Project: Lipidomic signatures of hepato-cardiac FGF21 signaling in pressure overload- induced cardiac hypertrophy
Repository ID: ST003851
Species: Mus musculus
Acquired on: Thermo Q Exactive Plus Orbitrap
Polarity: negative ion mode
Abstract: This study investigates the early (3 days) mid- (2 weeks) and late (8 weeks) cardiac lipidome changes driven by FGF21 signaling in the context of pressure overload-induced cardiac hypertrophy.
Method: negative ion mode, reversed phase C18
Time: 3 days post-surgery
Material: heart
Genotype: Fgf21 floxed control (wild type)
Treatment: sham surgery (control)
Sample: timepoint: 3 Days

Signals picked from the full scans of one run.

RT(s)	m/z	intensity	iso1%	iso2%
377	531.238	1.2e5	-	-
377	194.923	1.0e5	-	-
377	317.006	8.9e4	-	-
377	553.013	6.8e4	-	-
377	525.056	6.8e4	-	-
377	607.023	6.6e4	-	-
377	471.009	6.4e4	-	-
377	379.004	6.4e4	-	-
379	867.551	2.7e5	-	-
379	187.977	2.7e5	-	-
379	694.482	2.7e5	-	-
379	902.594	2.2e5	-	-
379	178.977	2.1e5	-	-
379	918.548	2.1e5	-	-
379	846.530	1.9e5	-	-
379	209.003	1.5e5	-	-
379	226.994	1.5e5	-	-
379	301.012	9.2e4	-	-
379	459.028	8.1e4	-	-
379	525.019	7.5e4	-	-
379	597.056	7.4e4	-	-
379	171.006	7.3e4	-	-
379	158.892	6.7e4	-	-
379	637.051	6.5e4	-	-
379	495.046	6.5e4	-	-
379	639.048	6.4e4	-	-
380	192.928	2.3e5	-	-
380	154.973	1.3e5	-	-
380	599.035	6.5e4	-	-
380	575.053	6.4e4	-	-
381	259.001	1.8e5	-	-
381	687.546	1.3e5	-	-
381	187.888	6.9e4	-	-
381	792.527	2.3e5	-	-
381	337.030	1.6e5	-	-
381	269.006	1.0e5	-	-
381	499.021	7.4e4	-	-
381	219.004	6.8e4	-	-
382	712.493	2.4e5	-	-
382	160.891	1.7e5	-	-
382	204.939	1.6e5	-	-
382	547.022	1.2e5	-	-
383	849.752	1.6e5	-	-
383	156.894	1.3e5	-	-
383	495.029	1.3e5	-	-
383	212.997	1.0e5	-	-
383	215.013	9.9e4	-	-
383	834.568	2.4e5	-	-
383	904.513	1.8e5	-	-
383	851.375	1.7e5	80	-
383	919.551	1.4e5	-	-
383	369.000	1.1e5	-	-
383	212.518	9.7e4	-	-
384	849.741	1.2e5	-	-
385	159.893	1.5e5	-	-
385	868.556	1.0e5	-	-
386	787.513	1.2e5	-	-
386	497.025	1.1e5	-	-
386	835.570	9.6e4	-	-
386	535.022	9.0e4	-	-
386	257.005	8.5e4	-	-
386	918.445	2.2e5	-	-
386	202.939	1.6e5	-	-
386	461.044	9.2e4	-	-
386	399.027	8.5e4	-	-
386	349.013	7.9e4	-	-
387	341.004	1.4e5	-	-
387	365.025	1.3e5	-	-
387	357.000	1.1e5	-	-
387	363.009	9.1e4	-	-
387	551.034	8.9e4	-	-
388	998.492	2.3e5	-	-
388	333.019	1.4e5	-	-
388	433.012	1.2e5	-	-
388	371.015	1.1e5	-	-
388	293.176	1.0e5	-	-
388	161.893	9.6e4	-	-
388	233.154	9.4e4	-	-
388	307.002	8.3e4	-	-
388	509.025	1.1e5	-	-
388	205.009	9.6e4	-	-
388	397.031	8.6e4	-	-
388	541.031	7.8e4	-	-
389	465.018	1.3e5	-	-
389	469.030	1.2e5	-	-
389	561.037	1.1e5	-	-
389	501.037	1.1e5	-	-
389	336.993	1.0e5	-	-
389	493.050	7.7e4	-	-
389	219.004	6.8e4	-	-
389	169.007	6.6e4	-	-
389	655.061	6.4e4	-	-
389	411.010	6.3e4	-	-
390	160.891	1.5e5	-	-
390	451.040	9.6e4	-	-
390	187.097	8.6e4	-	-
390	677.043	6.7e4	-	-
390	1000.493	2.1e5	-	-
390	716.504	1.4e5	53	-
390	235.000	1.1e5	-	-
